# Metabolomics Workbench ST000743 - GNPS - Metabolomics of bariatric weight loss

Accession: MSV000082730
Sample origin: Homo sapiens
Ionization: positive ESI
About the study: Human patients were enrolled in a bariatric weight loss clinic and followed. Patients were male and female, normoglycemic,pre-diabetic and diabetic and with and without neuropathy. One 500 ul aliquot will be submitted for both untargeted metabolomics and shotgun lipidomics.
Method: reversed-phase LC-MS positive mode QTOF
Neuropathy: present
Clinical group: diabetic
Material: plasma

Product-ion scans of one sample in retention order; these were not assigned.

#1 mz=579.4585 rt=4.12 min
{301.1418, 33}
{450.3788, 1}
{515.4882, 1}
{525.4741, 1}
{526.4618, 1}
{526.4828, 1}
{543.4785, 3}
{544.4801, 6}
{561.4880, 7}
{562.4913, 14}
{579.4602, 100}

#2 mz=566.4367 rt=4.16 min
{95.0879, 1}
{135.1148, 3}
{147.1173, 4}
{159.1257, 1}
{175.1474, 1}
{179.1795, 1}
{180.0860, 4}
{219.2109, 4}
{249.1624, 2}
{273.2597, 3}
{287.2741, 2}
{293.2133, 4}
{299.2719, 1}
{368.1822, 4}
{369.3536, 100}
{513.4706, 6}
{525.3853, 2}
{531.4476, 7}
{549.4262, 2}
{549.4623, 11}
{566.4402, 37}

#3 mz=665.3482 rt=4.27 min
{88.1137, 1}
{119.0852, 12}
{133.0649, 10}
{235.1479, 4}
{237.1632, 20}
{249.1268, 1}
{251.1418, 1}
{279.1237, 8}
{307.1203, 3}
{395.1860, 1}
{411.1821, 9}
{413.1915, 1}
{429.1927, 7}
{441.1960, 4}
{531.2811, 3}
{545.2592, 5}
{580.4670, 1}
{602.4372, 2}
{603.4379, 7}
{605.4321, 6}
{605.4605, 2}
{665.3496, 100}

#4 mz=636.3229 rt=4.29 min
{59.0617, 1}
{341.0966, 2}
{563.2404, 3}
{589.2927, 9}
{595.4112, 2}
{601.5240, 1}
{619.2958, 100}
{619.4137, 2}
{636.3246, 14}

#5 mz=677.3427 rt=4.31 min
{59.0628, 4}
{101.1018, 2}
{111.0867, 2}
{285.1649, 1}
{319.1978, 2}
{347.2520, 2}
{399.2986, 6}
{543.3812, 8}
{579.5321, 10}
{579.5720, 3}
{616.1804, 11}
{617.1807, 100}
{617.3953, 24}
{617.4295, 33}
{617.4720, 5}
{618.4673, 4}
{619.4165, 9}
{641.4691, 1}
{659.4999, 2}
{660.5233, 2}
{669.4926, 6}
{677.3508, 90}

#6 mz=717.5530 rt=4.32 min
{184.0743, 25}
{326.3395, 1}
{392.2971, 2}
{439.3274, 1}
{445.3123, 2}
{463.3304, 18}
{566.3364, 1}
{601.4602, 2}
{611.2377, 1}
{613.4258, 1}
{619.3896, 2}
{621.4238, 1}
{657.3234, 1}
{657.3885, 1}
{657.5115, 1}
{673.4444, 1}
{699.4658, 1}
{699.5488, 4}
{699.5714, 2}
{700.3761, 1}
{700.5357, 1}
{717.5610, 100}

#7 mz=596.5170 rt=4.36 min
{133.0860, 2}
{161.1320, 1}
{245.2269, 2}
{251.2367, 1}
{263.2329, 5}
{279.2319, 4}
{281.2471, 3}
{281.2601, 2}
{318.1129, 2}
{327.2096, 1}
{401.3342, 1}
{449.3626, 1}
{497.4636, 3}
{507.4574, 2}
{515.4835, 15}
{525.4700, 8}
{533.4844, 7}
{543.4775, 37}
{561.4864, 65}
{578.4760, 3}
{579.4950, 70}
{596.5134, 100}

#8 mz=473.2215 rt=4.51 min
{117.0095, 1}
{147.0202, 11}
{147.1165, 3}
{159.0187, 2}
{165.0293, 4}
{210.9908, 3}
{215.0816, 1}
{229.0011, 4}
{305.0315, 5}
{361.0957, 11}
{387.1492, 1}
{417.1593, 100}
{473.2216, 48}

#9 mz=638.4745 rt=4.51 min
{223.0508, 1}
{301.1409, 11}
{321.0286, 2}
{377.0909, 3}
{509.1868, 2}
{565.2425, 1}
{582.1050, 2}
{597.4150, 2}
{621.3107, 100}
{638.4755, 3}

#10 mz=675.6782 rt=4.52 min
{184.0724, 41}
{185.0755, 13}
{186.0793, 5}
{303.3033, 5}
{321.3152, 9}
{338.3419, 100}
{397.2917, 1}
{675.6768, 44}

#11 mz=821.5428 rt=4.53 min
{219.1716, 15}
{350.1674, 37}
{384.1428, 3}
{384.1578, 1}
{393.3008, 2}
{430.2534, 3}
{431.2456, 7}
{512.2770, 3}
{568.3367, 33}
{603.3168, 4}
{761.3478, 3}
{761.4336, 3}
{762.4706, 5}
{786.5060, 100}
{804.5019, 11}
{804.5323, 4}
{818.8689, 3}

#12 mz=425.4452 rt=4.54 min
{88.0737, 4}
{88.0781, 1}
{88.1119, 100}
{111.1191, 2}
{149.0175, 11}
{163.1473, 4}
{165.0892, 5}
{172.9794, 4}
{217.1942, 1}
{324.2321, 1}
{324.3312, 1}
{365.2826, 4}
{365.3380, 6}
{390.2834, 3}
{393.3478, 15}
{407.2426, 2}
{407.2676, 3}
{407.3851, 5}
{408.2345, 5}
{408.2943, 5}
{408.3172, 2}

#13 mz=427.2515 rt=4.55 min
{59.0642, 1}
{88.1121, 2}
{123.1118, 1}
{164.9828, 7}
{175.1189, 1}
{179.0011, 17}
{180.9843, 2}
{192.9807, 1}
{194.9969, 3}
{247.0615, 11}
{261.0804, 2}
{263.0466, 2}
{265.1748, 1}
{329.1438, 1}
{341.1335, 1}
{386.3118, 1}
{392.3984, 1}
{409.3628, 3}
{410.3704, 1}
{410.4017, 1}
{410.4171, 2}
{427.2528, 100}

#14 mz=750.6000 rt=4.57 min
{87.0565, 1}
{125.1104, 2}
{129.1021, 10}
{184.0735, 8}
{301.1410, 3}
{413.2669, 100}
{579.5385, 5}
{715.5693, 3}
{733.5354, 4}

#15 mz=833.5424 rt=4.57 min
{163.1097, 2}
{219.1741, 3}
{262.2574, 1}
{279.1118, 1}
{417.1610, 42}
{442.3035, 1}
{486.2253, 3}
{491.4550, 2}
{491.4792, 2}
{498.2228, 2}
{592.2661, 11}
{648.3250, 8}
{653.5343, 1}
{686.3843, 1}
{704.4047, 7}
{760.4603, 2}
{770.5128, 2}
{798.5188, 3}
{815.5820, 4}
{815.6252, 1}
{816.5033, 1}
{833.5424, 100}

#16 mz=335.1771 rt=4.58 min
{145.0998, 2}
{149.0221, 15}
{159.0778, 1}
{159.0857, 3}
{175.0355, 3}
{187.0263, 1}
{193.0471, 2}
{213.1588, 3}
{213.1741, 4}
{215.1415, 1}
{223.0492, 12}
{228.1439, 2}
{243.1700, 9}
{256.9625, 12}
{265.1214, 2}
{271.2049, 33}
{277.1289, 6}
{279.1102, 20}
{279.1226, 6}
{281.1320, 4}
{283.1508, 9}
{335.1746, 100}

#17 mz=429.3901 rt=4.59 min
{57.0686, 3}
{57.0749, 3}
{59.0640, 3}
{67.0568, 8}
{81.0729, 4}
{88.1119, 2}
{109.1008, 52}
{127.1104, 5}
{127.1244, 2}
{165.0884, 14}
{177.0909, 1}
{180.0028, 3}
{181.0002, 5}
{267.1130, 2}
{267.2661, 7}
{383.3214, 2}
{393.3703, 32}
{393.3990, 5}
{394.3809, 2}
{411.3836, 100}
{412.3816, 4}
{427.8767, 9}

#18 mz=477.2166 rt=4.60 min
{57.0719, 1}
{59.0631, 2}
{147.0200, 1}
{147.1173, 1}
{159.0786, 2}
{193.0401, 2}
{205.0404, 1}
{213.1635, 3}
{215.1430, 9}
{223.0519, 12}
{241.0637, 1}
{243.1745, 3}
{271.2054, 15}
{279.1141, 24}
{281.1281, 1}
{297.1256, 1}
{305.0359, 12}
{335.1787, 51}
{343.0834, 1}
{361.0983, 35}
{417.1602, 100}
{477.2182, 7}

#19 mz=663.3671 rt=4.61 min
{59.0627, 2}
{184.0722, 3}
{185.0818, 1}
{495.2782, 3}
{509.1715, 1}
{509.2018, 1}
{510.2119, 4}
{551.3268, 3}
{565.2490, 5}
{566.2553, 1}
{603.4401, 9}
{605.3074, 5}
{607.4033, 1}
{621.3058, 7}
{621.3389, 3}
{622.3111, 4}
{622.3336, 4}
{643.2655, 1}
{643.2931, 4}
{645.4554, 1}
{663.3728, 100}

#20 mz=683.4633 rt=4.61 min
{59.0637, 4}
{273.2100, 1}
{279.1146, 1}
{280.1170, 1}
{335.1808, 2}
{336.1805, 2}
{454.1299, 3}
{455.1256, 2}
{509.1862, 3}
{510.1868, 7}
{510.2154, 2}
{511.1946, 12}
{566.2333, 1}
{566.2613, 4}
{567.2599, 15}
{621.3107, 3}
{622.3127, 18}
{623.3170, 100}
{623.4224, 1}
{624.3021, 1}
{643.2897, 3}
{683.4616, 90}

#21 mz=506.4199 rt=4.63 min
{88.1125, 100}
{265.0688, 8}
{377.0910, 7}
{377.1916, 20}
{377.2121, 15}
{386.3069, 5}
{418.3870, 21}
{433.1538, 21}
{433.2461, 52}
{471.2370, 11}
{489.1940, 11}
{489.2324, 43}
{489.3089, 50}

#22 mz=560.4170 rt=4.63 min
{81.0688, 28}
{88.1155, 100}
{123.1276, 17}
{542.4722, 54}
{543.3920, 54}
{543.4595, 63}
{543.4874, 27}

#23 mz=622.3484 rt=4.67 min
{215.1436, 7}
{216.1471, 5}
{223.0524, 20}
{224.0558, 12}
{241.0629, 3}
{271.2066, 12}
{272.2099, 15}
{279.1151, 20}
{280.1186, 17}
{335.1787, 17}
{336.1818, 22}
{397.0616, 6}
{398.0652, 7}
{433.1564, 8}
{434.1599, 11}
{453.1249, 22}
{454.1283, 34}
{509.1869, 48}
{510.1899, 100}
{565.2500, 18}
{566.2525, 83}
{620.3344, 4}

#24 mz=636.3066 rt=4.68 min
{509.1994, 26}
{510.1833, 22}
{619.3010, 15}
{621.3132, 84}
{621.3698, 19}
{622.3143, 100}
{636.3075, 15}

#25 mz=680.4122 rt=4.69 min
{59.0628, 28}
{60.0654, 2}
{223.0525, 2}
{271.2033, 2}
{279.1142, 3}
{335.1778, 4}
{453.1233, 5}
{509.1852, 21}
{565.2471, 19}
{566.2543, 1}
{621.3116, 100}
{622.3151, 6}
{678.2040, 3}

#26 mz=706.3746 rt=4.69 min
{86.0715, 14}
{184.0722, 4}
{283.0497, 2}
{299.1021, 2}
{343.0242, 3}
{344.0094, 2}
{355.0703, 2}
{356.0741, 3}
{357.0606, 2}
{371.0942, 1}
{373.1012, 6}
{374.1038, 5}
{431.1041, 2}
{433.0788, 4}
{446.1147, 2}
{447.1174, 5}
{448.1196, 1}
{449.1205, 5}
{646.3037, 9}
{671.1870, 6}
{689.4666, 2}
{706.3772, 100}

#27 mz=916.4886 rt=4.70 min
{279.1164, 1}
{335.1750, 2}
{453.1204, 1}
{509.1839, 7}
{565.2485, 10}
{621.3121, 100}
{638.3372, 32}
{916.4944, 4}

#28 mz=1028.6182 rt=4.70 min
{335.1747, 1}
{391.2841, 2}
{509.1862, 4}
{565.2496, 8}
{621.3120, 100}
{638.3369, 40}
{1028.6210, 14}

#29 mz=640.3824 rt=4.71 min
{223.0518, 3}
{224.0551, 3}
{271.2061, 2}
{272.2089, 3}
{273.2119, 2}
{279.1144, 3}
{280.1180, 3}
{281.1208, 2}
{335.1775, 3}
{336.1811, 5}
{337.1840, 4}
{453.1233, 2}
{454.1272, 5}
{455.1298, 7}
{509.1860, 3}
{510.1895, 16}
{511.1919, 26}
{566.2519, 9}
{567.2549, 29}
{621.3296, 2}
{622.3156, 7}
{623.3167, 100}

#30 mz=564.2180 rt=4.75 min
{197.0779, 5}
{259.0959, 4}
{313.0539, 32}
{331.0648, 1}
{375.0715, 2}
{391.1024, 23}
{409.1108, 6}
{469.1479, 100}
{486.1727, 1}
{564.2241, 26}

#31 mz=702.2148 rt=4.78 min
{147.0642, 1}
{184.0762, 4}
{207.0321, 2}
{223.0630, 9}
{266.9979, 6}
{281.0509, 10}
{297.0809, 7}
{315.0928, 2}
{341.0205, 16}
{355.0719, 39}
{371.1023, 42}
{415.0415, 1}
{429.0906, 29}
{445.1217, 31}
{519.1248, 1}
{519.1462, 1}
{643.2937, 19}
{644.3010, 23}
{651.1750, 1}
{667.1794, 11}
{685.1899, 3}
{702.2175, 100}

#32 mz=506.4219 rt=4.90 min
{88.0756, 1}
{88.1123, 60}
{111.0493, 1}
{116.1053, 1}
{116.1410, 1}
{129.0613, 1}
{219.1760, 4}
{377.1895, 2}
{386.3060, 4}
{386.3333, 1}
{399.1257, 1}
{418.3804, 1}
{429.2633, 1}
{446.3779, 2}
{471.2110, 1}
{471.3664, 1}
{488.4579, 3}
{489.2087, 1}
{489.3219, 3}
{489.3393, 3}
{489.4335, 1}
{506.4229, 100}

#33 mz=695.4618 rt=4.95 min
{59.0614, 1}
{71.0610, 5}
{74.0968, 1}
{413.2584, 1}
{415.2804, 1}
{578.6901, 1}
{579.5366, 1}
{580.5396, 70}
{635.3260, 1}
{635.4247, 1}
{635.4445, 1}
{678.3931, 1}
{678.5640, 1}
{695.4670, 100}

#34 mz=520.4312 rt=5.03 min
{59.0631, 2}
{87.0591, 1}
{88.1125, 49}
{102.1294, 7}
{133.0908, 3}
{174.1311, 1}
{503.2208, 2}
{503.3103, 36}
{503.4235, 9}
{503.4852, 3}
{520.4357, 100}

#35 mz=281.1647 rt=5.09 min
{65.0411, 2}
{93.0328, 2}
{94.0360, 1}
{121.0299, 6}
{122.0324, 5}
{123.0313, 2}
{123.0432, 3}
{149.0233, 57}
{150.0269, 80}
{151.0280, 100}
{205.0859, 5}
{206.0892, 7}
{207.0925, 20}
{281.1688, 26}

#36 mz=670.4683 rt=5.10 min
{57.0699, 1}
{71.0881, 2}
{85.1036, 2}
{91.0549, 2}
{109.1043, 2}
{119.0852, 16}
{129.0473, 2}
{129.0569, 2}
{135.0865, 3}
{239.2375, 20}
{367.2941, 3}
{385.2967, 39}
{501.3552, 24}
{515.4855, 2}
{519.3641, 70}
{533.5366, 3}
{611.4566, 2}
{635.5147, 11}
{653.3781, 5}
{653.4142, 14}
{653.4464, 100}
{670.4648, 89}

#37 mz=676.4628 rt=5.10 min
{86.0971, 2}
{124.9997, 4}
{184.0727, 100}
{185.0760, 35}
{658.5347, 9}
{674.3921, 4}

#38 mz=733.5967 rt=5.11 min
{184.0732, 25}
{675.5449, 100}
{733.5984, 20}

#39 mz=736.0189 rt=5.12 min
{184.0745, 10}
{185.0768, 4}
{186.0788, 3}
{444.2144, 3}
{514.4633, 5}
{617.1956, 3}
{625.4085, 3}
{638.4518, 14}
{639.4464, 11}
{676.4760, 10}
{676.5413, 7}
{677.5486, 72}
{678.5391, 4}
{678.5618, 3}
{697.5261, 40}
{698.5262, 20}
{698.5561, 6}
{705.5009, 6}
{706.0130, 32}
{714.4343, 4}
{715.4608, 4}
{736.0204, 100}

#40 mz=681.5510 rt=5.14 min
{223.0555, 1}
{335.1972, 1}
{453.1209, 1}
{468.4838, 2}
{474.4625, 1}
{492.4920, 1}
{498.4854, 12}
{509.1856, 1}
{509.2041, 1}
{565.2426, 2}
{621.3071, 9}
{622.4824, 24}
{639.3145, 1}
{664.4402, 1}
{681.5539, 100}

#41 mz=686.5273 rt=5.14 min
{71.0865, 1}
{113.1315, 4}
{149.0231, 38}
{167.0325, 9}
{167.0478, 1}
{184.0741, 24}
{205.0909, 6}
{252.2339, 1}
{261.1544, 3}
{279.1580, 42}
{391.2861, 100}
{391.3354, 1}
{408.3187, 1}
{474.4514, 2}
{474.4821, 5}
{492.4821, 6}
{514.4596, 15}
{638.4600, 30}
{645.3124, 6}
{675.5505, 85}
{686.5334, 54}

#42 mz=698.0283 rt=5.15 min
{146.9827, 3}
{514.4619, 64}
{515.4625, 16}
{638.4550, 100}
{639.4594, 35}
{695.2935, 2}
{698.0261, 14}

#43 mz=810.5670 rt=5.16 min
{184.0713, 41}
{413.2671, 2}
{638.4547, 5}
{697.4954, 3}
{697.5364, 10}
{698.5223, 8}
{750.4296, 10}
{750.4598, 14}
{750.4830, 4}
{750.5050, 4}
{751.5345, 8}
{752.5282, 100}
{752.5897, 2}
{774.5341, 3}
{780.4838, 4}
{792.5655, 3}
{793.4737, 4}
{793.5504, 4}

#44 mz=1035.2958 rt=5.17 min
{104.1068, 3}
{415.2700, 2}
{514.4269, 2}
{514.4493, 2}
{514.4774, 16}
{638.4512, 22}
{639.4595, 29}
{644.3098, 10}
{645.3168, 17}
{697.5056, 10}
{697.5335, 53}
{697.5557, 5}
{698.5316, 82}
{699.5359, 18}
{713.5132, 10}
{975.4918, 3}
{1004.4702, 6}
{1035.2880, 100}

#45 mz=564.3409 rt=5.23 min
{89.0606, 1}
{203.1438, 1}
{219.1751, 51}
{260.1688, 25}
{346.1779, 33}
{512.3510, 3}
{529.3940, 3}
{547.3661, 1}
{547.3951, 4}
{564.3438, 100}

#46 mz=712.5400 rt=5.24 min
{184.0735, 22}
{500.4774, 2}
{518.4995, 2}
{540.4725, 14}
{664.4651, 22}
{683.0045, 4}
{695.5244, 4}
{700.4935, 3}
{701.5593, 100}
{702.5562, 3}
{712.5391, 68}

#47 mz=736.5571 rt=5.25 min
{184.0734, 18}
{540.4807, 5}
{664.4843, 5}
{678.5073, 100}
{678.5822, 1}
{701.5785, 2}
{719.4865, 2}
{723.5458, 3}
{723.5722, 2}
{736.5635, 24}

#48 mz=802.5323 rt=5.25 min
{184.0736, 8}
{219.1671, 1}
{503.3022, 1}
{619.4725, 1}
{664.4672, 3}
{690.4172, 1}
{701.5559, 13}
{702.5488, 3}
{723.5084, 2}
{723.5489, 5}
{740.4973, 4}
{740.5248, 3}
{743.4538, 3}
{784.5886, 12}
{784.6179, 3}
{802.5375, 100}

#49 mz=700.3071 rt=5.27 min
{146.9829, 18}
{184.0742, 33}
{495.4325, 17}
{517.4349, 63}
{639.4601, 10}
{641.4012, 21}
{641.4291, 100}
{665.4824, 7}
{675.5220, 7}
{683.3959, 11}
{698.5209, 7}
{698.5768, 14}

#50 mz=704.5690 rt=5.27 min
{184.0735, 23}
{185.0763, 10}
{186.0778, 9}
{187.0807, 1}
{686.5586, 2}
{702.3294, 1}
{704.5705, 100}

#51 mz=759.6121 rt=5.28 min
{184.0735, 23}
{683.5524, 1}
{701.5601, 100}
{759.6116, 22}

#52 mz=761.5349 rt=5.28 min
{184.0726, 16}
{185.0748, 4}
{186.0776, 1}
{219.1745, 3}
{444.2241, 1}
{664.4803, 2}
{680.4244, 1}
{688.3961, 2}
{701.9799, 1}
{702.5560, 11}
{703.4723, 1}
{703.5668, 100}
{723.5359, 5}
{731.5212, 4}

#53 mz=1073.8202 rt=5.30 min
{540.4751, 5}
{664.4666, 16}
{665.4715, 2}
{723.5421, 100}
{724.5460, 9}
{1073.8175, 63}

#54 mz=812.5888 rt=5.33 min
{184.0721, 14}
{754.5413, 100}

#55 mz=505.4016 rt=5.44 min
{59.0632, 44}
{392.2951, 3}
{470.3697, 15}
{505.4067, 100}

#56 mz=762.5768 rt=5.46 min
{184.0732, 15}
{704.5201, 100}
{762.5817, 41}

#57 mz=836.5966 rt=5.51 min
{165.0866, 2}
{184.0734, 11}
{429.3853, 2}
{593.4606, 1}
{651.5255, 2}
{711.5477, 2}
{712.5614, 1}
{719.4785, 1}
{776.5316, 4}
{777.4196, 1}
{778.5355, 100}
{778.6108, 3}
{836.6059, 37}

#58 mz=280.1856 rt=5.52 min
{65.0410, 1}
{93.0347, 1}
{121.0285, 5}
{122.0317, 4}
{149.0231, 100}
{150.0264, 97}
{205.0847, 6}
{206.0884, 16}

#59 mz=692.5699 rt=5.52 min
{124.9993, 1}
{184.0725, 24}
{185.0776, 8}
{186.0778, 7}
{187.0756, 2}
{301.1404, 5}
{302.1479, 3}
{362.2544, 1}
{413.2680, 9}
{414.2701, 12}
{674.5481, 1}
{690.3812, 1}
{692.5654, 100}

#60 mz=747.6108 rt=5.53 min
{184.0733, 35}
{301.1414, 1}
{469.3321, 1}
{564.4793, 1}
{689.5576, 70}
{729.5915, 1}
{729.6237, 1}
{747.6039, 100}

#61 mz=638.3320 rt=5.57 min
{88.1128, 12}
{215.1406, 1}
{223.0539, 3}
{271.2065, 2}
{279.1136, 2}
{335.1766, 3}
{453.1245, 6}
{509.1886, 17}
{565.2487, 15}
{621.3129, 100}
{638.3409, 20}

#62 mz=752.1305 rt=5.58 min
{146.9812, 9}
{547.4735, 20}
{569.4550, 74}
{693.4468, 100}

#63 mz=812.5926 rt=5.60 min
{184.0728, 11}
{752.5244, 3}
{754.5411, 100}
{812.5946, 52}
